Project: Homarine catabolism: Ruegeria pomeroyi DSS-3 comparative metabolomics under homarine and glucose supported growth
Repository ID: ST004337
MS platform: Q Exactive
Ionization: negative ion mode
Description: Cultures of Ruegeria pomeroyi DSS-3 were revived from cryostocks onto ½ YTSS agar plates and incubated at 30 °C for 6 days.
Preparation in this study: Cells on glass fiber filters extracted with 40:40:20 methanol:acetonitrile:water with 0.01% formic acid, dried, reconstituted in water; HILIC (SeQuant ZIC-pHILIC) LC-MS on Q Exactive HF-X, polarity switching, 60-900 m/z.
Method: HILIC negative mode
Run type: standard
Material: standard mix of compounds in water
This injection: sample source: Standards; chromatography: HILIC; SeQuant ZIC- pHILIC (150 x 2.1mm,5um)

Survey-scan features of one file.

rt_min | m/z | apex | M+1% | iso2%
12.19 | 67.0289 | 6.4e4 | - | -
12.19 | 69.0082 | 6.4e4 | - | -
12.19 | 166.0613 | 6.2e4 | - | -
12.19 | 94.0286 | 5.7e4 | - | -
12.19 | 166.0138 | 5.6e4 | - | -
12.19 | 123.0188 | 5.6e4 | - | -
12.19 | 127.0502 | 5.4e4 | - | -
12.19 | 94.0034 | 5.3e4 | - | -
12.19 | 161.0824 | 5.2e4 | - | -
12.19 | 72.9918 | 5.1e4 | - | -
12.19 | 174.0775 | 4.1e4 | - | -
12.19 | 154.0612 | 4.0e4 | - | -
12.21 | 162.9591 | 3.8e4 | - | -
12.23 | 190.0727 | 8.1e4 | - | -
12.23 | 198.0780 | 7.5e4 | - | -
12.23 | 160.0507 | 5.6e4 | - | -
12.23 | 210.0782 | 5.5e4 | - | -
12.23 | 119.0239 | 4.9e4 | - | -
12.23 | 183.0669 | 4.6e4 | - | -
12.23 | 162.0776 | 4.5e4 | - | -
12.23 | 200.0937 | 4.5e4 | - | -
12.23 | 156.0558 | 4.1e4 | - | -
12.23 | 133.0589 | 4.1e4 | - | -
12.23 | 228.0887 | 3.9e4 | - | -
12.23 | 201.0774 | 3.9e4 | - | -
12.24 | 133.0396 | 5.7e4 | - | -
12.24 | 110.0428 | 4.6e4 | - | -
12.24 | 174.0665 | 4.4e4 | - | -
12.24 | 135.0665 | 4.4e4 | - | -
12.24 | 191.0933 | 3.9e4 | - | -
12.27 | 117.0181 | 2.4e5 | - | -
12.27 | 240.0276 | 4.1e4 | - | -
12.29 | 162.0664 | 1.2e5 | - | -
12.29 | 90.0085 | 8.5e4 | - | -
12.29 | 184.0621 | 6.4e4 | - | -
12.29 | 146.0350 | 6.3e4 | - | -
12.29 | 168.9997 | 5.5e4 | - | -
12.29 | 116.0243 | 5.3e4 | - | -
12.29 | 108.0385 | 4.6e4 | - | -
12.29 | 110.0236 | 4.6e4 | - | -
